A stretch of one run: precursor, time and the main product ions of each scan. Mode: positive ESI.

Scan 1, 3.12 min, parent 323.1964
121.0966; 4
147.0780; 6
172.0862; 4
213.1301; 4
225.1298; 5
241.1609; 4
249.0492; 4
260.1917; 4
262.1604; 4
272.0522; 5
279.1145; 4
287.2180; 10
292.1263; 4
323.1962; 100

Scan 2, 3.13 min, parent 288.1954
85.0256; 10
94.0261; 7
127.1106; 5
144.0998; 5
171.0818; 8
190.1324; 5
200.9814; 5
201.0549; 79
202.0565; 10
203.0538; 7
223.1143; 5
229.1385; 7
252.1687; 5
288.1991; 100

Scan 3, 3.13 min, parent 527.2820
109.0988; 11
241.1927; 11
297.2253; 32
311.0669; 10
315.2323; 14
316.2411; 11
333.2428; 100
334.2472; 26
349.2156; 9
349.2492; 10
351.2531; 36
352.2563; 25
442.1267; 14
527.2883; 23

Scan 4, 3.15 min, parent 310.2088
85.0239; 100
86.0259; 5
93.0646; 4
107.0479; 4
107.0831; 4
121.0980; 12
131.0813; 7
149.0915; 7
151.1059; 9
157.0470; 5
251.1275; 28
252.1304; 10
253.1402; 20
254.1445; 4

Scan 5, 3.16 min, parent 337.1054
85.0214; 2
133.0956; 1
135.1146; 2
147.1196; 4
165.0852; 3
197.0721; 3
208.0703; 2
219.1798; 2
226.1104; 2
256.1493; 2
277.0804; 1
278.1304; 2
335.1442; 3
337.1046; 100

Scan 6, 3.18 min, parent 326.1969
85.0230; 12
144.0983; 1
165.0884; 7
166.0963; 1
173.0596; 1
183.1003; 25
184.1066; 1
267.0843; 1
267.1229; 32
268.1248; 5
326.1963; 100

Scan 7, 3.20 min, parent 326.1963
85.0217; 6
107.0394; 3
165.0882; 18
166.0931; 4
183.0520; 3
183.0994; 50
184.1036; 10
255.1498; 4
267.1219; 46
268.1276; 9
294.2011; 2
298.1246; 2
324.2122; 4
326.1969; 100

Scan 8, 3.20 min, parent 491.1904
137.1109; 6
159.0314; 6
187.1445; 7
229.0874; 10
291.1118; 6
296.2219; 7
314.1734; 25
315.1574; 100
316.1587; 15
317.1873; 6
317.2431; 20
450.8583; 6
489.2281; 7
491.1927; 97

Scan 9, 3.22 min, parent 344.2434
123.1101; 14
141.1236; 13
163.0718; 17
239.1310; 9
247.0690; 14
257.1305; 12
270.1425; 13
279.1379; 9
285.1665; 18
291.1680; 9
307.0233; 11
333.1827; 11
342.2713; 9
344.2441; 100

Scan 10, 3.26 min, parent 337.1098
89.0577; 1
133.0994; 2
160.1207; 2
175.1073; 1
183.0709; 1
220.0018; 2
242.1924; 1
250.1212; 1
256.1351; 1
285.1081; 2
288.1379; 1
314.8806; 1
318.1193; 1
337.1053; 100

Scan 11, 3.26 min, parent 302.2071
84.9508; 2
85.0225; 100
87.9441; 3
141.1233; 8
144.0986; 9
159.1349; 12
215.0152; 2
232.9662; 2
241.0598; 3
241.1255; 4
243.1581; 97
244.1637; 26
249.1819; 3
284.1350; 4

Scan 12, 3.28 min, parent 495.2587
167.0668; 6
206.2052; 7
230.9060; 6
263.1941; 6
273.2146; 6
281.2410; 7
299.2361; 10
301.2150; 11
319.1883; 8
319.2289; 100
320.2400; 7
331.1975; 6
372.9157; 6
402.4470; 7

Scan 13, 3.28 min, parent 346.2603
83.0449; 5
123.1111; 5
152.1024; 6
162.0179; 6
167.1395; 12
172.0831; 7
203.0006; 6
203.0533; 6
263.1401; 8
269.1690; 9
287.1825; 6
300.2273; 6
329.1393; 9
346.2585; 100

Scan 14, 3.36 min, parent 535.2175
207.0988; 10
299.1311; 10
313.1841; 10
325.1735; 18
341.1760; 72
342.1747; 28
343.1927; 19
344.1816; 8
359.1865; 100
360.1892; 27
361.1799; 9
365.1806; 8
518.2155; 6
533.2787; 6

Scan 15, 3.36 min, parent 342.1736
85.0246; 23
181.0657; 11
199.0807; 18
203.1436; 5
219.1710; 23
220.1836; 8
241.1249; 5
246.1518; 5
283.0986; 41
283.2596; 5
284.0317; 5
284.0988; 7
285.0877; 7
342.1759; 100

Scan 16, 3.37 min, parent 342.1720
85.0202; 15
96.0880; 7
107.0855; 7
161.0932; 7
163.0716; 18
181.0742; 8
199.0777; 51
219.1723; 20
221.1959; 8
230.2019; 8
283.1022; 14
284.0995; 8
317.1262; 7
342.1731; 100

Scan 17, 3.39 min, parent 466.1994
151.0725; 5
253.1339; 4
269.2262; 6
270.2311; 4
271.2145; 5
285.1201; 5
289.1859; 4
291.1248; 14
346.1638; 7
405.2700; 6
406.1766; 7
412.2911; 5
449.1379; 7
466.1984; 100

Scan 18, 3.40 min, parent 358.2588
81.0659; 4
85.0226; 2
95.0801; 6
115.0353; 3
137.1291; 17
155.1402; 14
158.9936; 2
173.0914; 2
173.9854; 2
260.1229; 2
299.1838; 3
300.2023; 2
311.0991; 2
358.2617; 100

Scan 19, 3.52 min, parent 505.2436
231.1380; 4
309.1815; 10
313.2144; 6
323.1662; 4
329.2102; 100
330.2118; 23
331.1958; 4
331.2266; 8
405.7556; 4
431.0366; 4
441.2369; 4
449.0114; 5
469.2288; 4
505.2434; 63

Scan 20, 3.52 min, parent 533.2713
291.1111; 10
343.0828; 9
357.2397; 98
358.2032; 11
358.2447; 30
359.2061; 8
359.2361; 8
361.1930; 10
391.0868; 7
414.0539; 7
450.9124; 7
475.5437; 7
531.2636; 9
533.2762; 100

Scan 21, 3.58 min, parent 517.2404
162.9901; 9
199.0210; 93
200.0287; 18
259.2386; 9
285.2612; 29
286.2675; 18
323.1664; 25
341.1758; 75
341.2057; 49
341.2687; 9
342.1782; 16
342.2091; 22
359.2125; 19
517.2448; 100

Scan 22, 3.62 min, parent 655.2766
97.0227; 10
196.8677; 9
248.0839; 9
283.0264; 10
338.0996; 8
379.2130; 7
390.0689; 10
394.9811; 9
458.9074; 11
501.9358; 7
518.3086; 9
531.9105; 7
623.7910; 8
655.2753; 100

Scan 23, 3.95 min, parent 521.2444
113.0172; 18
119.0771; 10
193.1214; 16
257.1710; 8
299.1986; 11
300.1702; 9
327.1964; 27
343.1924; 11
345.2048; 100
346.2192; 20
371.0053; 8
503.2243; 43
504.2420; 11
521.2443; 11

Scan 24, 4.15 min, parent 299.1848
196.9655; 17
206.0242; 7
215.0005; 5
225.1480; 7
230.9200; 5
239.0006; 9
239.8822; 9
253.1738; 7
253.9652; 6
266.0420; 11
299.1817; 100

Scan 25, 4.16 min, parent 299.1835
140.1020; 7
189.1647; 6
208.0601; 5
299.1826; 100

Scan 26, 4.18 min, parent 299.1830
136.0655; 8
147.1164; 7
226.9545; 11
237.1379; 8
239.1675; 6
254.1864; 6
254.9328; 5
256.9845; 7
283.0311; 6
284.2896; 6
299.1841; 100

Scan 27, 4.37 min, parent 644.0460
321.0268; 66
337.1051; 63
395.2424; 56
404.0033; 56
406.7826; 75
418.6927; 72
425.2075; 84
479.0363; 72
484.7408; 59
492.7797; 72
501.6641; 53
521.9424; 78
541.5220; 100
561.4037; 50

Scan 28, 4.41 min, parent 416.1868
238.9741; 5
302.1229; 9
328.9343; 6
351.8629; 5
370.1840; 5
372.1960; 6
373.0498; 7
373.1841; 5
377.0485; 5
382.2052; 5
390.8571; 8
398.1625; 7
398.1849; 14
416.1901; 100

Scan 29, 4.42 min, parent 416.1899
84.0096; 8
142.9366; 13
262.9097; 9
298.0977; 11
313.8267; 5
332.8860; 8
356.8643; 5
358.9945; 7
369.2266; 8
380.1469; 7
398.1816; 21
398.3432; 5
399.1732; 6
416.1916; 100

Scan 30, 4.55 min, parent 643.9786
171.0222; 52
333.1414; 61
404.7621; 43
412.7053; 50
462.9862; 50
472.6960; 52
473.0624; 64
473.7011; 45
473.9509; 45
498.7404; 75
499.0653; 70
522.8418; 43
547.0074; 100
548.1262; 45

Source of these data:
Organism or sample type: Homo sapiens
MS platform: maXis
Sample: clinical group: healthy; material: urine
Project: DrugMetabolism
Accession: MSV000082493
